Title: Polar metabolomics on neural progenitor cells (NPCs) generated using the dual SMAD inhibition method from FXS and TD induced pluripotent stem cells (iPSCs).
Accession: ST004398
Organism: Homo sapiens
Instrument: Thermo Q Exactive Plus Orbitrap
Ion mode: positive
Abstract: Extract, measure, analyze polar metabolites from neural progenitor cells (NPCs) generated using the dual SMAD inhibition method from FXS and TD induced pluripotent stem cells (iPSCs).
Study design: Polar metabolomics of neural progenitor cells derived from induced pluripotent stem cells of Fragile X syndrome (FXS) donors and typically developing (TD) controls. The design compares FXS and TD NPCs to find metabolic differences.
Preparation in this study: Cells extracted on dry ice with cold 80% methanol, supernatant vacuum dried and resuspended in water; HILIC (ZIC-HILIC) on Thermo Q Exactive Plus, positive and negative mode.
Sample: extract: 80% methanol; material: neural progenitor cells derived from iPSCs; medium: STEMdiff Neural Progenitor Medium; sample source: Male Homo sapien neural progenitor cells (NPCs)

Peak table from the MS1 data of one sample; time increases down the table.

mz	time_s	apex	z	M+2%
377.229	431	5.7e4	-	-
144.077	431	5.1e4	-	-
132.077	431	3.9e4	-	-
385.129	432	5.8e5	1	-
244.129	432	3.6e5	-	-
146.165	432	1.4e5	-	-
243.109	432	9.3e4	-	-
274.187	432	9.2e4	-	-
330.073	432	5.1e4	-	-
216.123	432	4.4e4	-	-
116.082	432	3.6e4	-	-
181.008	433	4.8e5	-	-
314.084	433	1.3e5	-	-
103.087	433	7.3e4	-	-
298.096	433	4.1e4	-	-
213.123	435	2.6e5	-	-
141.051	435	1.7e5	-	-
274.092	435	1.5e5	-	-
137.071	435	9.2e4	-	-
166.046	435	6.4e4	-	-
186.160	435	5.2e4	-	-
256.093	435	4.7e4	-	-
142.098	435	4.7e4	-	-
167.118	435	3.6e4	-	-
188.035	436	2.0e5	-	-
101.060	436	7.3e4	-	-
149.074	436	5.0e4	-	-
223.154	436	3.8e4	-	-
340.099	438	9.9e4	-	-
428.275	438	6.2e4	-	-
123.081	438	4.1e4	-	-
133.076	438	3.8e4	-	-
101.017	439	2.9e5	-	-
402.094	439	1.2e5	-	-
202.071	439	7.4e4	-	-
158.118	439	5.2e4	-	-
105.070	439	4.8e4	-	-
183.149	439	3.5e4	-	-
279.118	441	3.1e5	-	-
284.197	441	2.4e5	-	-
224.113	441	1.4e5	-	-
267.173	441	6.6e4	-	-
199.083	441	5.6e4	-	-
593.302	441	4.4e4	-	-
380.112	442	3.6e5	-	-
291.021	442	3.0e5	-	-
203.103	442	2.9e5	-	-
277.089	442	1.5e5	-	-
425.170	442	1.5e5	-	-
325.035	442	1.4e5	-	-
235.092	442	1.2e5	-	-
213.016	442	1.1e5	-	-
406.132	442	1.1e5	-	-
256.979	442	7.5e4	-	-
141.006	442	7.3e4	-	-
238.180	442	6.9e4	-	-
362.211	442	6.2e4	-	-
313.176	442	5.7e4	-	-
140.107	442	4.4e4	-	-
143.045	443	2.5e5	-	-
300.165	443	2.4e5	-	-
117.066	443	2.4e5	-	-
127.050	443	2.2e5	-	-
97.040	443	1.9e5	-	-
173.021	443	1.9e5	-	-
263.074	443	1.8e5	-	-
292.115	443	1.6e5	-	-
176.092	443	8.5e4	-	-
284.164	443	8.3e4	-	-
285.013	443	5.0e4	-	-
332.118	445	4.5e5	-	-
309.042	445	2.9e5	-	-
98.985	445	2.6e5	-	-
331.121	445	1.2e5	-	-
289.049	445	1.2e5	-	-
410.095	445	9.3e4	-	-
241.032	445	8.7e4	-	-
124.898	445	8.1e4	-	-
140.011	445	6.9e4	-	-
272.134	445	6.8e4	-	-
222.097	445	5.8e4	-	-
255.107	445	5.8e4	-	-
387.019	445	5.7e4	-	-
241.102	445	5.7e4	-	-
215.094	445	5.2e4	-	-
176.143	445	5.1e4	-	-
303.090	446	3.1e5	-	-
168.077	446	2.4e5	-	-
286.064	446	1.9e5	-	-
382.064	446	1.8e5	-	-
330.129	446	1.5e5	-	-
204.087	446	1.4e5	-	-
214.099	446	1.3e5	-	-
258.045	446	1.2e5	-	-
225.072	446	1.1e5	-	-
384.150	446	1.1e5	-	-
147.076	446	1.0e5	-	-
332.075	446	7.5e4	-	-
208.045	446	7.1e4	-	-
217.894	446	6.6e4	-	-
226.109	446	6.2e4	-	-
351.031	446	6.2e4	-	-
227.103	446	6.2e4	-	-
126.895	446	6.1e4	-	-
209.083	446	5.4e4	-	-
186.113	446	5.1e4	-	-
228.196	446	4.8e4	-	-
400.244	446	4.2e4	-	-
383.217	446	4.2e4	-	-
284.295	446	4.2e4	-	-
177.077	446	4.0e4	-	-
80.948	448	4.3e5	-	-
129.055	448	3.2e5	-	-
165.076	448	2.2e5	-	-
147.065	448	1.8e5	-	-
111.044	448	1.8e5	-	-
251.039	448	1.7e5	-	-
82.945	448	1.7e5	-	-
83.050	448	1.5e5	-	-
391.960	448	1.2e5	-	-
212.106	448	1.2e5	-	-
198.965	448	9.7e4	-	-
164.930	448	8.5e4	-	-
99.044	448	8.1e4	-	-
220.064	448	7.0e4	-	-
286.150	448	6.5e4	-	-
374.156	448	5.8e4	-	-
200.113	448	4.3e4	-	-
236.150	449	3.0e5	2	-
267.137	449	2.9e5	-	-
262.128	449	1.4e5	-	-
231.098	449	1.1e5	-	-
408.060	449	7.2e4	-	-
264.108	449	7.1e4	-	-
233.028	449	6.9e4	-	-
203.007	449	5.9e4	-	-
251.070	449	5.9e4	-	-
215.897	449	5.7e4	-	-
179.126	449	4.4e4	-	-
311.091	449	3.9e4	-	-
209.103	449	3.5e4	-	-
212.087	451	1.0e5	-	-
112.076	451	8.5e4	-	-
270.119	451	4.5e4	-	-
275.853	451	3.9e4	-	-
230.186	452	3.5e5	-	-
275.135	452	2.0e5	-	-
192.087	452	8.5e4	-	-
362.092	452	5.4e4	-	-
106.053	452	4.1e4	-	-
163.071	452	3.7e4	-	-
174.087	453	4.6e5	-	-
219.098	453	3.3e5	-	-
313.983	453	1.8e5	-	-
592.801	453	1.4e5	2	-
176.961	453	5.9e4	-	-
158.118	453	4.9e4	-	-
115.050	453	4.0e4	-	-
241.129	455	3.7e5	-	-
198.011	455	2.2e5	-	-
337.160	455	4.6e4	-	-
360.140	456	7.2e4	-	-
707.076	458	2.0e5	-	-
656.069	458	6.3e4	-	-
201.160	458	5.2e4	-	-
336.053	459	6.6e5	-	-
285.047	459	5.8e5	-	-
177.044	459	5.5e5	-	-
497.060	459	5.3e5	-	-
501.054	459	4.5e5	-	-
346.124	459	3.9e5	1	-
391.053	459	3.9e5	-	-
393.050	459	3.9e5	-	-
282.118	459	3.1e5	1	-
252.108	459	2.8e5	-	-
450.048	459	2.1e5	-	-
181.038	459	2.0e5	-	-
495.062	459	1.7e5	-	-
607.060	459	1.1e5	-	-
658.067	459	1.1e5	-	-
660.063	459	1.1e5	-	-
79.229	459	7.6e4	-	-
397.044	459	6.9e4	-	-
79.007	459	6.9e4	-	-
230.113	459	6.9e4	-	-
505.048	459	6.7e4	-	-
79.451	459	6.6e4	-	-
81.034	459	6.6e4	-	-
603.066	459	6.0e4	-	-
609.057	459	5.8e4	-	-
95.050	459	5.2e4	-	-
556.054	459	4.4e4	-	-
664.058	459	4.0e4	-	-
246.097	459	3.8e4	-	-
499.057	461	5.7e5	-	-
179.041	461	5.4e5	-	-
448.051	461	5.2e5	-	-
342.044	461	4.7e5	-	-
114.055	461	4.1e5	-	-
287.044	461	3.7e5	-	-
